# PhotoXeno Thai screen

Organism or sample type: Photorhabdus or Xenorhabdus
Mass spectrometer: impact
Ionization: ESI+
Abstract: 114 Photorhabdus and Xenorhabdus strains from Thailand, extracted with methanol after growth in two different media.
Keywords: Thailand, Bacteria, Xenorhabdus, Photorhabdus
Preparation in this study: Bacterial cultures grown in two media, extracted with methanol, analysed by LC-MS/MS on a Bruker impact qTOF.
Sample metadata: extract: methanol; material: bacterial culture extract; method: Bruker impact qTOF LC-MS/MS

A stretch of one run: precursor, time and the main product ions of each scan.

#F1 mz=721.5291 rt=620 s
265.1779:3 366.2613:90 367.2651:17 378.2614:100 379.2646:18 380.2679:4

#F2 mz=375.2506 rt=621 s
95.0848:6 108.0776:6 129.0532:5 130.0855:4 132.1009:10 135.1176:5 143.1170:7 154.0872:6 170.0490:6 193.1550:4 196.0930:5 213.1616:5 252.2707:5 260.1963:7 265.0936:6 265.1778:100 266.1839:14 274.1030:5 303.6784:7 313.1312:6 327.1519:5 332.2540:5 340.2354:6 341.6824:5 352.2108:6 358.2636:6 360.2479:4 371.2718:5

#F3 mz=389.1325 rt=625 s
95.0834:20 105.0676:20 115.0538:36 117.0693:32 129.1009:24 136.9746:71 149.0223:65 154.9860:18 178.0765:23 187.0398:24 192.0887:37 202.0784:25 203.0864:31 214.9657:21 218.0550:21 219.0816:23 220.0836:27 231.0801:32 259.0438:19 259.0726:62 260.0868:22 261.0577:21 265.0872:43 277.0539:50 288.0750:100 289.0784:23 298.0633:18 389.1349:80

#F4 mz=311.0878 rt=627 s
95.0839:7 105.0323:9 115.0532:82 115.0807:5 131.0457:20 136.9738:25 143.0489:11 147.1098:6 159.0447:16 165.0702:12 178.0766:12 179.0827:13 187.0394:15 190.0780:8 191.0861:100 192.0890:31 193.0997:15 194.1624:6 201.0704:6 202.0777:17 203.0851:39 204.0906:10 205.0894:6 219.0813:57 220.0878:16 247.0767:9 265.0814:7 266.0885:7

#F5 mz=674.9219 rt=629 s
143.1171:10 171.1126:9 186.1483:8 196.1336:12 214.1444:10 267.1703:77 268.1730:6 285.1807:43 286.1841:10 306.2403:5 326.2446:15 327.2466:7 329.1835:6 349.1429:5 356.2548:29 384.2490:100 385.2521:16 439.3258:10 483.3149:6 497.3315:46 498.3338:18 532.8399:7 568.3580:23 568.8605:12 610.4181:5 611.4177:5 665.9271:5 674.9211:9

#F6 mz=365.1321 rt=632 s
103.0528:6 105.0321:4 115.0531:7 121.0642:100 122.0671:14 138.0902:11 164.0727:6 191.0845:5 219.0809:5 346.2744:12 347.2763:4 365.1375:21

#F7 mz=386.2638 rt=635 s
105.0333:21 109.0791:10 115.9631:40 116.9694:10 117.9604:21 126.9655:14 127.9767:11 130.0847:12 131.9607:26 134.9550:11 135.0274:13 136.9738:100 142.0847:14 143.1327:12 152.9499:11 154.9837:16 155.0138:19 168.1358:19 178.0009:12 195.0713:12 195.1164:12 211.1478:12 214.9893:19 247.0629:12 306.1848:11 312.9178:14 343.1324:14 386.2638:63

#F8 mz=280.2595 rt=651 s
95.0846:10 103.0542:4 105.0323:3 115.0532:10 142.0414:4 149.0234:13 155.0587:10 178.0776:4 189.0670:4 190.0765:6 191.0856:66 192.0927:95 193.0962:20 202.0773:15 203.0855:23 204.0921:18 205.1008:16 206.1034:3 219.0800:8 220.0885:100 221.0916:22 235.1120:8 238.2521:3

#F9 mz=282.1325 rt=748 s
191.0850:21 192.0932:37 193.0782:5 193.0970:5 194.0871:5 195.0920:8 200.0827:9 201.0910:9 203.0848:13 204.0940:6 205.0996:5 206.0847:7 207.0916:23 208.0985:11 209.1076:9 214.0991:27 215.1055:25 216.1115:6 220.0888:39 221.1047:9 222.1149:72 223.1200:14 226.0992:6 229.1240:17 231.1207:20 241.1242:5 243.1209:19 252.1258:100

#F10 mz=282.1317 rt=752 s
191.0860:13 192.0929:27 193.0815:3 193.0968:5 194.0846:5 200.0833:10 201.0914:6 202.0768:3 203.0846:7 205.1019:5 206.0842:8 207.0917:21 208.0990:11 209.1077:6 214.0993:22 215.1070:29 216.1125:5 220.0884:27 221.1062:7 222.1150:63 223.1213:12 229.1229:29 231.1202:21 234.1137:5 241.1233:6 243.1204:14 252.1261:100 253.1273:7

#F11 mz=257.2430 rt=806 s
95.0842:24 96.0876:5 97.0650:10 97.0993:15 103.0735:12 107.0832:5 108.0865:9 109.0994:5 111.0792:11 112.1201:7 115.9630:5 117.9561:8 121.1001:9 124.9644:4 125.0942:6 129.0879:4 131.0726:6 146.9629:6 154.9869:9 167.0727:100 168.0750:6 169.9856:4 195.1284:5 199.8744:7 201.8641:4 205.0983:7 213.1810:5 241.0982:4

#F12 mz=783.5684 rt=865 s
301.1410:4 393.2972:100 394.3007:22 413.2659:55 414.2693:13

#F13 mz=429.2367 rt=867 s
100.9883:7 111.1159:8 129.0058:7 133.0996:7 142.9378:6 144.9886:9 149.0266:9 156.0012:7 158.9642:100 184.8891:8 207.0998:8 215.9529:6 224.9357:6 226.9511:65 229.1897:7 269.1013:10 294.9349:6 308.2454:7 313.2489:6 315.1136:7 316.1857:7 384.2578:7 393.2989:33 426.2774:7 426.3543:6 426.4162:10 427.2448:38 427.3268:15

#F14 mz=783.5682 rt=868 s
301.1417:4 393.2974:100 394.3012:21 413.2661:51 414.2690:12

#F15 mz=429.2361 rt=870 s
97.0621:7 158.9645:100 159.9658:7 164.9856:56 176.9116:10 179.0009:74 180.0025:12 180.9839:19 194.9945:20 195.9985:9 196.9755:8 196.9930:7 197.0090:11 210.9894:9 226.9513:97 247.0653:16 248.0651:7 261.0766:19 283.2602:7 301.1418:11 309.2797:8 311.2947:8 315.1248:8 393.3030:7 426.3188:14 426.3595:13 427.2504:50 427.2925:9

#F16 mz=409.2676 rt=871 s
101.0682:6 106.9469:8 107.9659:5 109.0619:6 119.0856:11 135.0012:12 153.1258:7 166.9022:5 171.0067:14 175.0337:18 176.0285:5 184.8873:12 189.0151:62 196.1076:5 251.0469:5 252.1889:5 281.1722:5 291.1599:5 301.1407:100 302.1438:38 343.1375:5 347.2612:7 354.2166:8 396.1375:6 406.2582:6 406.3521:7 407.2549:9 407.3801:6
